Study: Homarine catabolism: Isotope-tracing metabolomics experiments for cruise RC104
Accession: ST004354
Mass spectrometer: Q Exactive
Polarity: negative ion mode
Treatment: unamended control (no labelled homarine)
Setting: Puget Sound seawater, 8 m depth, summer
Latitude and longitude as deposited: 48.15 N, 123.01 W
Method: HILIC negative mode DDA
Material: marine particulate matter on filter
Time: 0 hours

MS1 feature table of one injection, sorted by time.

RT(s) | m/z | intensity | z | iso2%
5 | 105.988 | 5.5e4 | - | -
6 | 61.036 | 3.2e4 | - | -
14 | 334.875 | 1.3e4 | - | -
15 | 61.014 | 1.6e4 | - | -
15 | 212.026 | 1.6e4 | - | -
15 | 121.059 | 1.2e4 | - | -
15 | 93.044 | 1.2e4 | - | -
18 | 210.078 | 2.1e4 | - | -
18 | 294.882 | 1.3e4 | - | -
18 | 211.062 | 1.2e4 | - | -
20 | 134.864 | 1.3e4 | - | -
22 | 61.017 | 4.8e4 | - | -
22 | 211.066 | 1.5e4 | - | -
23 | 88.003 | 1.3e4 | - | -
23 | 117.019 | 1.2e4 | - | -
24 | 76.987 | 6.3e4 | - | -
24 | 140.045 | 2.1e4 | - | -
24 | 100.998 | 2.1e4 | - | -
24 | 61.004 | 1.6e4 | - | -
24 | 203.093 | 1.2e4 | - | -
24 | 141.066 | 1.2e4 | - | -
25 | 61.115 | 8.4e4 | - | -
25 | 61.026 | 1.7e4 | - | -
27 | 141.000 | 7.0e4 | - | -
30 | 211.279 | 4.7e4 | - | -
30 | 185.082 | 2.8e4 | - | -
30 | 211.786 | 1.5e4 | - | -
30 | 313.909 | 1.3e4 | - | -
31 | 312.901 | 1.2e4 | - | -
32 | 61.115 | 9.0e4 | - | -
33 | 212.132 | 3.1e4 | - | -
35 | 139.061 | 1.3e4 | - | -
36 | 61.115 | 7.6e4 | - | -
37 | 310.877 | 3.3e4 | - | -
39 | 61.017 | 4.6e4 | - | -
39 | 211.912 | 1.4e4 | - | -
40 | 212.017 | 3.7e4 | - | -
40 | 148.062 | 1.5e4 | - | -
41 | 273.917 | 2.1e4 | - | -
41 | 61.006 | 1.8e4 | - | -
41 | 142.040 | 1.7e4 | - | -
45 | 144.974 | 6.1e4 | - | -
45 | 178.933 | 1.4e4 | - | -
45 | 268.924 | 1.3e4 | - | -
47 | 61.025 | 1.9e4 | - | -
47 | 107.933 | 1.2e4 | - | -
48 | 416.841 | 2.0e4 | - | -
48 | 95.984 | 1.9e4 | - | -
48 | 265.157 | 1.2e4 | - | -
48 | 61.004 | 1.2e4 | - | -
49 | 61.036 | 2.2e4 | - | -
49 | 182.930 | 1.8e4 | - | -
49 | 96.044 | 1.3e4 | - | -
51 | 61.017 | 3.3e4 | - | -
51 | 250.036 | 1.4e4 | - | -
52 | 149.060 | 1.2e4 | - | -
54 | 61.115 | 7.9e4 | - | -
54 | 141.000 | 7.7e4 | - | -
55 | 131.035 | 8.2e4 | - | -
55 | 225.089 | 2.3e4 | - | -
55 | 183.067 | 1.7e4 | - | -
55 | 200.093 | 1.6e4 | - | -
55 | 117.019 | 1.3e4 | - | -
55 | 134.059 | 1.3e4 | - | -
55 | 204.088 | 1.3e4 | - | -
56 | 211.279 | 5.1e4 | - | -
56 | 129.055 | 1.4e4 | - | -
58 | 121.003 | 2.7e4 | - | -
60 | 334.896 | 4.5e4 | - | -
61 | 166.956 | 6.9e4 | - | -
61 | 337.330 | 1.5e4 | - | -
61 | 187.062 | 1.5e4 | - | -
62 | 212.132 | 3.7e4 | - | -
64 | 121.028 | 2.3e4 | - | -
64 | 124.000 | 2.0e4 | - | -
64 | 212.237 | 1.2e4 | - | -
64 | 216.076 | 1.2e4 | - | -
65 | 204.912 | 5.7e4 | - | -
65 | 61.017 | 5.1e4 | - | -
65 | 400.867 | 3.6e4 | - | -
65 | 312.011 | 1.9e4 | - | -
66 | 244.905 | 4.3e4 | - | -
66 | 94.003 | 1.5e4 | - | -
66 | 313.909 | 1.4e4 | - | -
66 | 61.008 | 1.3e4 | - | -
68 | 141.000 | 7.7e4 | - | -
68 | 212.123 | 1.8e4 | - | -
68 | 92.032 | 1.6e4 | - | -
68 | 440.860 | 1.5e4 | - | -
68 | 158.071 | 1.2e4 | - | -
69 | 115.006 | 1.6e4 | - | -
70 | 350.870 | 2.7e4 | - | -
70 | 61.026 | 1.8e4 | - | -
70 | 211.066 | 1.5e4 | - | -
70 | 110.023 | 1.4e4 | - | -
70 | 112.050 | 1.3e4 | - | -
71 | 133.051 | 5.3e4 | - | -
71 | 211.786 | 1.5e4 | - | -
73 | 171.102 | 1.2e4 | - | -
74 | 294.903 | 6.5e4 | - | -
74 | 141.000 | 6.3e4 | - | -
74 | 268.924 | 1.3e4 | - | -
74 | 115.039 | 1.2e4 | - | -
74 | 212.116 | 1.2e4 | - | -
77 | 61.115 | 7.8e4 | - | -
77 | 133.051 | 7.3e4 | - | -
77 | 162.078 | 1.6e4 | - | -
77 | 200.093 | 1.5e4 | - | -
77 | 87.007 | 1.3e4 | - | -
77 | 104.024 | 1.2e4 | - | -
78 | 61.004 | 1.2e4 | - | -
80 | 429.072 | 2.8e4 | - | -
80 | 426.967 | 1.4e4 | - | -
80 | 145.982 | 1.3e4 | - | -
81 | 362.969 | 3.7e4 | - | -
81 | 379.076 | 2.7e4 | - | -
81 | 297.153 | 1.5e4 | - | -
81 | 443.088 | 1.4e4 | - | -
81 | 149.060 | 1.2e4 | - | -
83 | 351.044 | 8.6e4 | - | -
83 | 365.060 | 7.0e4 | 1 | -
83 | 315.063 | 5.8e4 | - | -
83 | 445.211 | 3.0e4 | - | -
83 | 268.983 | 2.1e4 | - | -
83 | 318.979 | 1.9e4 | - | -
83 | 415.057 | 1.7e4 | - | -
83 | 61.020 | 1.2e4 | - | -
84 | 287.032 | 6.3e4 | - | -
84 | 61.003 | 1.3e4 | - | -
84 | 160.062 | 1.3e4 | - | -
85 | 80.010 | 8.7e4 | - | -
85 | 91.021 | 4.4e4 | - | -
85 | 168.988 | 1.8e4 | - | -
85 | 331.058 | 1.3e4 | - | -
85 | 178.933 | 1.3e4 | - | -
86 | 247.170 | 5.4e4 | 1 | -
86 | 158.955 | 1.8e4 | - | -
86 | 157.086 | 1.2e4 | - | -
88 | 237.035 | 7.4e4 | - | -
88 | 267.196 | 2.2e4 | - | -
88 | 257.176 | 1.7e4 | - | -
88 | 236.124 | 1.6e4 | - | -
88 | 251.051 | 1.4e4 | - | -
89 | 387.169 | 4.9e4 | - | -
89 | 265.157 | 1.5e4 | - | -
90 | 289.181 | 9.0e4 | 1 | -
90 | 333.207 | 8.6e4 | 1 | -
90 | 291.196 | 5.4e4 | 1 | -
90 | 317.212 | 3.8e4 | - | -
90 | 61.006 | 1.4e4 | - | -
90 | 171.009 | 1.4e4 | - | -
90 | 143.914 | 1.3e4 | - | -
90 | 359.222 | 1.2e4 | - | -
92 | 61.115 | 8.6e4 | - | -
92 | 141.000 | 6.9e4 | - | -
92 | 171.067 | 6.1e4 | - | -
92 | 211.279 | 4.8e4 | - | -
92 | 329.127 | 4.5e4 | - | -
92 | 307.191 | 3.4e4 | - | -
92 | 265.181 | 3.0e4 | - | -
92 | 269.212 | 2.6e4 | - | -
92 | 185.154 | 2.4e4 | - | -
92 | 187.062 | 1.9e4 | - | -
92 | 174.078 | 1.8e4 | - | -
92 | 353.010 | 1.3e4 | - | -
92 | 216.088 | 1.3e4 | - | -
92 | 225.089 | 1.3e4 | - | -
93 | 162.981 | 7.0e4 | - | -
93 | 118.991 | 3.3e4 | - | -
93 | 203.013 | 2.1e4 | - | -
93 | 179.070 | 1.9e4 | - | -
93 | 401.087 | 1.6e4 | - | -
93 | 337.330 | 1.6e4 | - | -
93 | 197.154 | 1.5e4 | - | -
93 | 184.062 | 1.5e4 | - | -
93 | 114.900 | 1.4e4 | - | -
93 | 200.093 | 1.3e4 | - | -
95 | 305.175 | 3.7e4 | - | -
95 | 331.191 | 2.1e4 | - | -
95 | 249.149 | 1.8e4 | - | -
95 | 61.026 | 1.5e4 | - | -
95 | 206.078 | 1.3e4 | - | -
96 | 263.165 | 9.1e4 | 1 | -
96 | 277.144 | 5.2e4 | - | -
96 | 347.186 | 3.1e4 | - | -
96 | 224.023 | 1.7e4 | - | -
96 | 283.191 | 1.7e4 | - | -
96 | 305.082 | 1.2e4 | - | -
97 | 349.202 | 4.7e4 | 1 | -
97 | 225.112 | 2.4e4 | - | -
97 | 165.040 | 2.3e4 | - | -
97 | 281.175 | 2.3e4 | - | -
97 | 288.997 | 1.6e4 | - | -
97 | 143.070 | 1.3e4 | - | -
98 | 61.017 | 4.7e4 | - | -
98 | 173.005 | 3.6e4 | - | -
98 | 313.144 | 2.1e4 | - | -
98 | 61.998 | 2.1e4 | - | -
98 | 345.170 | 1.6e4 | - | -
98 | 96.987 | 1.2e4 | - | -
100 | 61.115 | 9.1e4 | - | -
100 | 165.091 | 3.1e4 | - | -
100 | 132.867 | 2.5e4 | - | -
100 | 253.144 | 2.1e4 | - | -
100 | 129.015 | 1.9e4 | - | -
100 | 213.149 | 1.7e4 | - | -
100 | 363.181 | 1.7e4 | - | -
100 | 207.029 | 1.5e4 | - | -
100 | 297.153 | 1.3e4 | - | -
101 | 80.010 | 7.2e4 | - | -
101 | 279.160 | 3.4e4 | - | -
101 | 365.196 | 3.3e4 | - | -
101 | 199.097 | 2.5e4 | - | -
101 | 321.170 | 1.6e4 | - | -
101 | 122.071 | 1.3e4 | - | -
102 | 173.117 | 4.8e4 | - | -
102 | 271.086 | 2.7e4 | - | -
102 | 221.081 | 2.1e4 | - | -
102 | 133.040 | 1.9e4 | - | -
102 | 329.233 | 1.7e4 | - | -
102 | 188.897 | 1.3e4 | - | -
104 | 177.091 | 4.1e4 | - | -
104 | 225.007 | 1.8e4 | - | -
104 | 199.133 | 1.8e4 | - | -
104 | 215.165 | 1.4e4 | - | -
104 | 309.207 | 1.4e4 | - | -
104 | 459.187 | 1.2e4 | - | -
105 | 351.217 | 5.7e4 | 1 | -
105 | 61.036 | 3.1e4 | - | -
105 | 173.022 | 2.9e4 | - | -
105 | 153.091 | 2.1e4 | - | -
105 | 323.186 | 1.9e4 | - | -
105 | 211.786 | 1.3e4 | - | -
105 | 297.170 | 1.2e4 | - | -
106 | 61.115 | 8.0e4 | - | -
106 | 179.034 | 4.0e4 | - | -
106 | 207.102 | 2.0e4 | - | -
108 | 211.279 | 4.0e4 | - | -
108 | 223.133 | 2.5e4 | - | -
109 | 147.084 | 3.8e4 | - | -
109 | 125.899 | 2.5e4 | - | -
109 | 187.133 | 1.6e4 | - | -
109 | 149.096 | 1.3e4 | - | -
109 | 94.912 | 1.2e4 | - | -
110 | 159.006 | 3.7e4 | - | -
110 | 121.028 | 2.6e4 | - | -
110 | 289.129 | 1.2e4 | - | -
110 | 319.155 | 1.2e4 | - | -
111 | 89.041 | 1.6e4 | - | -
111 | 139.075 | 1.5e4 | - | -
111 | 196.170 | 1.5e4 | - | -
111 | 165.055 | 1.2e4 | - | -
113 | 212.018 | 3.5e4 | - | -
113 | 173.082 | 3.2e4 | - | -
113 | 198.078 | 2.4e4 | - | -
113 | 117.091 | 2.3e4 | - | -
113 | 134.864 | 1.9e4 | - | -
113 | 89.013 | 1.5e4 | - | -
113 | 134.059 | 1.3e4 | - | -
114 | 141.000 | 8.6e4 | - | -
114 | 123.901 | 5.8e4 | - | -
114 | 160.014 | 1.6e4 | - | -
114 | 95.060 | 1.4e4 | - | -
114 | 419.207 | 1.2e4 | - | -
116 | 61.017 | 5.7e4 | - | -
116 | 185.117 | 3.0e4 | - | -
116 | 211.911 | 2.4e4 | - | -
116 | 121.028 | 2.3e4 | - | -
116 | 277.155 | 2.1e4 | - | -
116 | 173.046 | 1.7e4 | - | -
116 | 212.237 | 1.6e4 | - | -
116 | 157.010 | 1.6e4 | - | -
116 | 92.032 | 1.4e4 | - | -
116 | 253.108 | 1.3e4 | - | -
117 | 147.066 | 6.2e4 | - | -
117 | 159.067 | 6.1e4 | - | -
117 | 157.051 | 5.9e4 | - | -
117 | 95.024 | 4.9e4 | - | -
117 | 76.987 | 3.9e4 | - | -
117 | 108.019 | 3.8e4 | - | -
117 | 162.077 | 2.5e4 | - | -
117 | 108.038 | 2.4e4 | - | -
117 | 161.082 | 2.3e4 | - | -
117 | 160.062 | 2.2e4 | - | -
117 | 69.008 | 2.1e4 | - | -
117 | 94.003 | 1.8e4 | - | -
117 | 84.019 | 1.7e4 | - | -
117 | 67.029 | 1.5e4 | - | -
117 | 100.003 | 1.5e4 | - | -
117 | 106.047 | 1.2e4 | - | -
118 | 185.027 | 5.2e4 | - | -
118 | 197.081 | 2.5e4 | - | -
118 | 514.324 | 1.9e4 | - | -
118 | 188.092 | 1.4e4 | - | -
121 | 242.176 | 7.5e4 | 1 | -
121 | 95.975 | 5.3e4 | - | -
121 | 121.028 | 2.5e4 | - | -
121 | 201.149 | 2.0e4 | - | -
122 | 243.171 | 3.7e4 | - | -
122 | 209.118 | 1.8e4 | - | -
122 | 193.014 | 1.3e4 | - | -
124 | 227.092 | 5.1e4 | - | -
124 | 261.127 | 2.4e4 | - | -
124 | 137.060 | 1.3e4 | - | -
124 | 212.124 | 1.3e4 | - | -
125 | 125.898 | 1.9e4 | - | -
125 | 61.004 | 1.6e4 | - | -
125 | 211.066 | 1.3e4 | - | -
125 | 212.027 | 1.3e4 | - | -
127 | 212.018 | 3.8e4 | - | -
127 | 145.086 | 3.5e4 | - | -
127 | 159.084 | 1.5e4 | - | -
127 | 167.070 | 1.5e4 | - | -
128 | 171.102 | 7.2e4 | - | -
128 | 129.054 | 3.9e4 | - | -
128 | 61.017 | 3.0e4 | - | -
128 | 255.087 | 1.9e4 | - | -
128 | 193.050 | 1.6e4 | - | -
128 | 163.075 | 1.5e4 | - | -
128 | 300.181 | 1.5e4 | - | -
128 | 337.330 | 1.2e4 | - | -
129 | 80.010 | 7.0e4 | - | -
129 | 125.060 | 2.5e4 | - | -
129 | 375.129 | 1.7e4 | - | -
129 | 211.912 | 1.6e4 | - | -
131 | 207.012 | 6.4e4 | - | -
131 | 193.107 | 4.0e4 | - | -
131 | 121.028 | 3.1e4 | - | -
131 | 112.984 | 2.5e4 | - | -
131 | 105.054 | 2.5e4 | - | -
131 | 263.140 | 1.8e4 | - | -
131 | 228.160 | 1.4e4 | - | -
132 | 129.054 | 4.7e4 | - | -
132 | 61.002 | 1.6e4 | - | -
132 | 180.033 | 1.3e4 | - | -
132 | 250.036 | 1.2e4 | - | -
133 | 229.155 | 5.4e4 | - | -
133 | 217.042 | 2.0e4 | - | -
133 | 95.984 | 1.3e4 | - | -
133 | 401.240 | 1.3e4 | - | -
134 | 61.017 | 5.5e4 | - | -
134 | 61.036 | 4.3e4 | - | -
134 | 367.212 | 1.9e4 | - | -
134 | 212.237 | 1.6e4 | - | -
134 | 212.362 | 1.3e4 | - | -
134 | 211.786 | 1.2e4 | - | -
136 | 61.115 | 8.1e4 | - | -
136 | 171.011 | 2.7e4 | - | -
136 | 199.006 | 2.2e4 | - | -
136 | 87.007 | 1.3e4 | - | -
136 | 166.061 | 1.2e4 | - | -
137 | 305.124 | 5.7e4 | - | -
137 | 171.067 | 5.0e4 | - | -
137 | 93.000 | 4.7e4 | - | -
137 | 163.039 | 3.8e4 | - | -
137 | 287.129 | 2.8e4 | - | -
137 | 92.032 | 1.3e4 | - | -
138 | 61.115 | 7.6e4 | - | -
138 | 92.020 | 5.8e4 | - | -
138 | 144.974 | 5.0e4 | - | -
138 | 211.279 | 4.5e4 | - | -
138 | 241.071 | 2.7e4 | - | -
138 | 223.061 | 2.1e4 | - | -
138 | 165.018 | 1.7e4 | - | -
138 | 169.013 | 1.6e4 | - | -
138 | 371.230 | 1.3e4 | - | -
138 | 67.029 | 1.2e4 | - | -
139 | 80.010 | 6.4e4 | - | -
139 | 158.007 | 5.9e4 | - | -
139 | 154.086 | 5.4e4 | - | -
139 | 300.192 | 2.7e4 | - | -
139 | 153.018 | 2.4e4 | - | -
139 | 160.953 | 1.5e4 | - | -
139 | 115.050 | 1.4e4 | - | -
139 | 195.066 | 1.3e4 | - | -
139 | 139.003 | 1.3e4 | - | -
140 | 183.102 | 8.9e4 | 1 | -
140 | 213.043 | 4.3e4 | - | -
140 | 138.019 | 3.7e4 | - | -
140 | 224.984 | 3.3e4 | - | -
140 | 113.060 | 1.7e4 | - | -
140 | 182.930 | 1.4e4 | - | -
140 | 141.018 | 1.2e4 | - | -
140 | 247.112 | 1.2e4 | - | -
142 | 245.103 | 8.7e4 | - | -
142 | 217.107 | 8.6e4 | - | -
142 | 201.112 | 6.7e4 | - | -
142 | 131.070 | 5.8e4 | - | -
142 | 155.070 | 5.4e4 | - | -
142 | 135.044 | 4.5e4 | - | -
142 | 193.086 | 4.4e4 | - | -
142 | 97.039 | 3.4e4 | - | -
142 | 379.115 | 3.4e4 | 2 | -
142 | 349.202 | 2.6e4 | - | -
142 | 183.065 | 2.4e4 | - | -
142 | 357.214 | 2.4e4 | - | -
142 | 291.108 | 2.2e4 | - | -
142 | 214.144 | 1.9e4 | - | -
142 | 169.050 | 1.9e4 | - | -
142 | 127.039 | 1.8e4 | - | -
